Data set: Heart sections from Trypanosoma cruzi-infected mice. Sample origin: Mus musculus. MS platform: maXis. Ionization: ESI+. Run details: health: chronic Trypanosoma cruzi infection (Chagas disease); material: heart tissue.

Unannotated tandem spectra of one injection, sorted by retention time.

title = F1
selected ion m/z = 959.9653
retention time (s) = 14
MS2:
92.0283;3.0 | 156.8829;2.3 | 172.9959;2.3 | 211.9641;2.5 | 218.9819;2.6 | 220.9775;2.7
288.9200;2.6 | 309.1262;4.3 | 378.4677;4.2 | 378.9969;3.1 | 395.0223;2.2 | 409.9226;3.6
414.9193;2.6 | 415.4948;2.8 | 488.1125;2.2 | 620.8488;3.3 | 742.7932;2.3 | 759.3630;2.6
790.9947;3.1 | 806.3158;2.6 | 957.9828;7.4 | 959.9644;100.0

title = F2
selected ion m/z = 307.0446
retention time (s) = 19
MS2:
90.0535;5.7 | 104.1092;13.7 | 116.0698;11.6 | 132.0807;3.9 | 152.0248;6.1 | 158.9244;6.6
159.0441;7.2 | 160.8834;3.9 | 169.9913;6.4 | 175.0032;12.3 | 175.1210;15.9 | 175.2254;2.5
176.1200;4.6 | 177.0048;3.8 | 185.9611;8.8 | 187.9589;6.0 | 194.9184;4.7 | 196.8784;7.2
198.0014;6.8 | 307.0447;100.0

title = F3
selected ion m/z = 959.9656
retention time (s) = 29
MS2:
132.0799;47.8 | 136.0627;14.2 | 137.0469;24.2 | 159.0270;41.7 | 169.9870;39.5 | 174.8995;21.5
175.0025;17.5 | 175.1249;16.1 | 180.9026;36.3 | 185.9605;100.0 | 186.9653;13.6 | 201.9323;79.3
203.9332;39.3 | 291.0698;51.2 | 292.0586;14.2 | 307.0460;96.7 | 316.9833;13.8 | 332.9570;23.2
343.8777;16.9 | 440.7612;13.8 | 958.0142;15.5 | 959.9672;31.9

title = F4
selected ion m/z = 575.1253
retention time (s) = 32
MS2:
95.0633;6.2 | 129.0530;4.5 | 136.0612;13.3 | 137.0463;20.1 | 174.0461;8.6 | 175.0024;15.3
185.1022;4.3 | 185.9608;12.5 | 187.9516;4.2 | 201.9406;4.2 | 206.0422;4.3 | 207.0058;5.0
207.0595;4.5 | 216.9076;4.3 | 232.0533;5.9 | 256.0301;4.9 | 305.9843;5.8 | 307.0457;100.0
308.0462;18.0 | 331.9818;4.5 | 336.0667;4.3 | 554.9641;5.1

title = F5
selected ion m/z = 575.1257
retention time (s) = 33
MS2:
83.0615;5.3 | 97.0322;4.9 | 99.0373;4.1 | 118.0338;5.0 | 137.0466;28.0 | 137.0745;6.4
147.1161;4.6 | 174.0399;13.6 | 175.0030;15.6 | 177.0284;4.8 | 185.9557;7.3 | 187.0969;4.5
207.0245;4.4 | 215.9692;5.6 | 237.0172;5.1 | 292.0353;4.4 | 306.0867;5.3 | 307.0444;100.0
308.0489;17.8 | 310.0489;4.2 | 312.8807;4.6 | 450.0073;6.5

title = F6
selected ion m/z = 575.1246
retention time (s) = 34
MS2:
76.0247;3.2 | 109.0694;2.9 | 130.0498;2.6 | 137.0457;16.1 | 147.1087;2.8 | 159.0316;2.9
174.0381;10.0 | 175.0028;17.8 | 176.9983;2.9 | 199.9972;2.7 | 201.9359;4.0 | 203.0142;3.1
208.9797;3.2 | 231.9525;2.8 | 238.9972;4.2 | 291.0733;4.0 | 305.0218;3.1 | 306.0933;5.3
306.9370;4.8 | 307.0451;100.0 | 308.0459;8.3 | 332.9680;3.1

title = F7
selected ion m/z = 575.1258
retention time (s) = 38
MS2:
84.0426;3.3 | 112.1040;4.2 | 126.0245;3.4 | 136.0607;5.6 | 136.9378;2.9 | 137.0481;11.1
152.0526;4.1 | 159.0278;4.6 | 174.0372;10.8 | 175.0051;11.3 | 199.9886;3.2 | 218.9814;2.9
241.9616;3.3 | 252.0663;3.6 | 300.0140;3.3 | 301.9755;3.3 | 306.0825;8.4 | 307.0446;100.0
308.0489;7.9 | 309.0495;4.3 | 315.0428;3.3 | 342.9927;3.2

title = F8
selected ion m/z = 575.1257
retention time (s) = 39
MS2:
112.0993;5.9 | 127.0544;5.2 | 136.0658;8.0 | 137.0456;17.7 | 139.0553;4.6 | 166.1361;5.1
174.0405;26.6 | 175.0031;34.5 | 175.0375;5.5 | 176.0043;8.7 | 184.0821;8.7 | 187.0728;4.6
199.1531;4.9 | 204.0416;5.4 | 291.9797;4.7 | 302.0352;5.4 | 306.0829;7.0 | 307.0452;100.0
308.0506;6.7 | 308.1020;5.5 | 309.0371;6.8 | 414.0056;4.6

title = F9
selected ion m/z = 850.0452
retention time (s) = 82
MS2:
173.9917;7.9 | 178.0748;6.6 | 180.9771;6.6 | 182.9693;6.8 | 238.9564;6.0 | 240.0310;7.1
241.9580;8.1 | 245.9396;18.4 | 247.9370;6.6 | 248.9195;10.6 | 317.9414;12.3 | 319.9414;8.4
338.9221;9.2 | 362.8197;6.0 | 414.2757;6.3 | 451.9520;8.9 | 543.9617;12.2 | 655.9783;14.9
675.9803;14.6 | 807.9981;100.0 | 809.0151;17.9 | 850.0533;9.5

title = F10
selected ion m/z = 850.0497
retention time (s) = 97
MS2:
80.0534;4.7 | 92.0372;8.6 | 102.9745;5.6 | 103.0548;5.6 | 136.0587;4.7 | 147.9943;5.3
153.0065;5.9 | 175.9913;5.0 | 234.9660;7.7 | 237.9472;4.4 | 245.9386;16.7 | 248.9175;8.7
296.0876;4.4 | 299.9316;4.7 | 359.9561;10.4 | 431.9448;7.1 | 451.9658;4.9 | 563.9778;4.4
675.9893;7.7 | 807.9995;100.0 | 809.0007;10.6 | 850.0551;9.3

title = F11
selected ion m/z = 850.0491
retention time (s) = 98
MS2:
75.0051;8.6 | 175.9914;13.7 | 234.9653;13.1 | 243.9367;11.6 | 245.9381;26.3 | 246.9179;10.4
248.9128;12.2 | 265.0244;9.6 | 319.9354;12.9 | 328.9663;9.6 | 451.9492;9.2 | 543.9540;9.6
552.0469;9.4 | 563.9526;12.5 | 635.9673;11.8 | 655.9846;10.0 | 675.9813;13.5 | 693.9854;9.4
808.0047;100.0 | 808.9437;8.8 | 809.0066;17.3 | 850.0424;15.3

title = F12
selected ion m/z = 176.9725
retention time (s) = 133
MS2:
78.9977;3.8 | 81.0370;5.2 | 82.9816;3.9 | 85.9455;3.4 | 91.0549;11.2 | 95.0826;3.8
99.0060;8.0 | 101.9663;6.3 | 105.0447;10.0 | 107.9509;4.2 | 108.9580;4.3 | 109.0655;5.5
116.9853;5.1 | 125.9631;4.3 | 130.0653;100.0 | 143.0302;3.9 | 148.0625;5.2 | 158.0606;29.1
159.0811;4.3 | 161.1196;5.5 | 167.0267;4.6 | 175.1037;5.7

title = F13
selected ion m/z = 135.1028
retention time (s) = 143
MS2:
77.0349;23.3 | 79.0571;27.1 | 84.0793;25.6 | 89.0645;36.1 | 90.9473;19.5 | 92.0283;19.5
94.0416;63.1 | 110.0378;15.8 | 117.0689;22.6 | 119.0351;100.0

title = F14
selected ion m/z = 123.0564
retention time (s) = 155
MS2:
78.0334;18.0 | 80.0511;43.7 | 96.0495;6.8 | 117.9596;3.6 | 123.0564;100.0

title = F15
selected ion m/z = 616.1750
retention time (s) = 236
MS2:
81.0706;4.9 | 86.0987;7.4 | 89.0604;25.0 | 125.0025;10.0 | 133.0847;17.6 | 177.1134;10.0
184.0738;14.8 | 245.9377;9.8 | 274.1217;6.1 | 471.1216;6.3 | 483.1261;7.7 | 484.1326;5.2
496.1594;8.3 | 497.1447;24.0 | 498.1506;100.0 | 499.1511;21.4 | 500.1583;6.7 | 555.1680;6.3
557.1636;57.6 | 558.1673;18.4 | 614.4842;8.8 | 616.1760;59.3

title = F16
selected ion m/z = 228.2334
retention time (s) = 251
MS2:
79.0528;4.5 | 81.0698;4.2 | 84.0837;10.5 | 84.9620;7.0 | 91.0589;16.7 | 92.9481;10.8
93.0730;10.5 | 95.0499;11.8 | 95.0884;16.7 | 107.0616;11.2 | 118.9645;22.6 | 126.9671;6.3
128.9499;10.8 | 154.1592;8.7 | 206.8872;11.2 | 228.2307;100.0

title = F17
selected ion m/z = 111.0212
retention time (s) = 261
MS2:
78.9994;7.8 | 87.0056;5.2 | 88.0058;16.4 | 89.0027;6.4 | 92.0519;6.1 | 93.0717;4.1
93.9562;5.5 | 97.0106;100.0 | 102.9558;4.1 | 105.0183;6.6 | 106.0133;2.2 | 107.0125;6.1

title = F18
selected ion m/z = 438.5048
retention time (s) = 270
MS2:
86.0989;9.0 | 87.0473;2.5 | 98.9855;5.0 | 125.0005;2.8 | 125.9757;2.5 | 131.0121;3.2
133.0656;2.6 | 140.9849;2.9 | 143.0142;3.8 | 153.0004;2.6 | 163.0170;4.6 | 167.0642;2.6
170.9666;2.6 | 184.0707;10.7 | 204.0248;2.6 | 212.9502;2.6 | 233.0230;2.5 | 260.0002;4.5
265.0602;2.6 | 268.0780;2.6 | 402.1320;3.0 | 438.5047;100.0

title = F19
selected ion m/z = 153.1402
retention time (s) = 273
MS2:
96.0815;7.6 | 98.0850;9.1 | 108.0568;10.2 | 111.0952;8.5 | 125.0967;9.1 | 153.1375;100.0

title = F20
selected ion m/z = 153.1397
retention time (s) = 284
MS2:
106.0647;10.4 | 110.0363;11.9 | 125.1061;13.3 | 153.1414;100.0

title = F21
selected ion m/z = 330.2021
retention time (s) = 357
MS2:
81.0372;13.8 | 83.0522;12.3 | 85.0111;9.3 | 88.0756;12.3 | 106.0653;10.1 | 107.0675;15.7
107.0830;10.1 | 117.9553;11.6 | 118.9827;12.3 | 122.9720;10.1 | 124.0874;100.0 | 147.1174;9.7
148.0879;23.9 | 152.9773;9.7 | 165.1152;13.1 | 180.1399;9.3 | 188.1397;10.4 | 207.1219;12.3
230.1384;13.8 | 236.0912;19.0 | 240.8775;16.0 | 283.1778;14.6

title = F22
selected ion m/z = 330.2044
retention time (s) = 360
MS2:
96.0444;10.9 | 107.0594;32.9 | 124.0863;100.0 | 125.0811;12.4 | 135.9834;8.9 | 148.0894;69.0
165.1164;22.5 | 166.0888;12.8 | 177.1017;14.0 | 187.1481;7.4 | 207.1206;10.5 | 208.1331;11.6
245.8821;9.7 | 325.0267;6.6

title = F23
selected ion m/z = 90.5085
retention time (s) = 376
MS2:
78.0000;82.0 | 87.0031;87.2 | 88.0066;100.0

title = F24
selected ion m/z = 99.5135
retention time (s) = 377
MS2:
74.9401;6.1 | 79.9983;6.4 | 84.9439;4.7 | 87.0046;21.2 | 88.0054;17.6 | 88.0737;7.7
88.0980;4.2 | 90.9444;11.5 | 92.9471;7.3 | 95.9960;7.1 | 96.0101;13.6 | 97.0103;100.0
98.0091;13.0

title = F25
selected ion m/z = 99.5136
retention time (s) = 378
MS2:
87.0030;52.9 | 88.0070;19.4 | 90.9458;63.9 | 92.9483;32.5 | 96.0101;56.5 | 97.0112;100.0
98.0092;41.9

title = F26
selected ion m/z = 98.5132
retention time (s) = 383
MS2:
79.0008;14.7 | 87.0053;100.0 | 88.0030;13.5 | 92.9480;9.6 | 95.0128;16.2 | 97.0099;37.5

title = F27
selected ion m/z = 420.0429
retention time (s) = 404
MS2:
119.0345;5.3 | 136.0627;100.0 | 137.0640;6.5 | 158.0841;4.9 | 171.0807;7.0 | 173.0843;6.5
178.0697;6.9 | 185.0732;4.6 | 186.1083;5.3 | 197.0968;4.9 | 198.0673;4.7 | 243.0884;10.1
244.0977;5.1 | 268.8908;6.1 | 285.0992;8.5 | 305.9721;8.9 | 315.0171;5.6 | 333.0269;6.1
357.0327;10.4 | 367.9408;6.5 | 394.9812;10.9 | 413.0054;5.6

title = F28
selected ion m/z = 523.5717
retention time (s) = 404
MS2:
84.0827;6.1 | 95.0135;4.7 | 98.9855;11.7 | 112.9819;5.4 | 119.0362;12.4 | 124.9954;8.7
133.9553;4.8 | 136.0626;100.0 | 174.8962;5.2 | 180.9122;6.4 | 216.9810;7.0 | 250.0970;7.7
265.9420;5.4 | 266.9395;5.3 | 279.8748;5.3 | 287.9568;6.2 | 314.0380;8.2 | 329.9581;5.0
378.9050;5.4 | 394.0089;7.2 | 401.9902;7.7 | 511.6728;4.9

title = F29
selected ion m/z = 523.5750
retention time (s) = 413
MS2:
94.0422;7.0 | 129.1036;4.5 | 136.0632;100.0 | 137.0496;5.1 | 137.0630;4.8 | 142.0339;17.0
143.0044;5.9 | 186.9787;4.3 | 206.9881;4.2 | 281.9838;4.1 | 287.9598;10.5 | 288.0505;3.8
296.0301;4.2 | 314.0488;11.7 | 329.9739;4.8 | 330.8066;4.5 | 390.7982;4.1 | 394.0065;7.1
428.0381;12.8 | 430.9653;3.8 | 433.9731;4.4 | 481.9467;5.2

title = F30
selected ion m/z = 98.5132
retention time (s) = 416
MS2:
74.9551;12.2 | 86.9772;16.7 | 87.0007;40.6 | 88.9553;13.0 | 90.9498;41.1 | 94.9788;6.1
96.0098;100.0

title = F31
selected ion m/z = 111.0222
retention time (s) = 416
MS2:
78.0018;7.7 | 87.0055;99.5 | 87.0834;1.7 | 88.0063;11.7 | 88.9547;4.4 | 90.9478;32.2
95.0238;6.8 | 96.0093;100.0 | 96.0996;3.9 | 97.0100;13.0 | 97.1363;7.0 | 98.0110;7.2
99.9489;34.3 | 100.9440;4.6 | 101.0854;3.0 | 105.0147;4.4 | 106.0157;16.8 | 106.9656;4.2
108.9580;20.6

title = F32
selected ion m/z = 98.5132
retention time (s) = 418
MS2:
77.9989;10.6 | 87.0045;81.8 | 89.0023;11.8 | 90.9493;100.0 | 96.0124;72.7 | 97.0117;10.6

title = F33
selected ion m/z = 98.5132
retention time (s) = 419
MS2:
82.9564;10.5 | 84.0043;15.3 | 86.0067;10.5 | 87.0044;100.0 | 87.9465;10.5 | 90.9494;58.9
96.0096;73.2 | 97.0089;13.7

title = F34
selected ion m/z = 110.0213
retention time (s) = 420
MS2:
77.9995;11.2 | 84.0042;3.4 | 86.0089;5.1 | 87.0054;100.0 | 88.0030;4.0 | 90.9479;12.7
94.0073;3.3 | 95.0110;5.1 | 96.0104;98.7 | 96.0902;4.2 | 97.0137;4.3 | 98.9896;2.7
99.9494;14.2 | 99.9995;1.5 | 105.0163;13.8 | 106.9113;2.7

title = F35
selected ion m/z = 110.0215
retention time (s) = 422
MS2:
78.0005;6.4 | 84.0088;3.1 | 86.0065;8.0 | 87.0058;100.0 | 88.9575;2.5 | 89.9394;2.2
90.9058;1.3 | 90.9486;10.1 | 95.0133;2.7 | 95.1261;1.4 | 96.0103;39.9 | 99.9489;17.7
100.9399;3.3 | 105.0162;6.4 | 106.9643;2.1
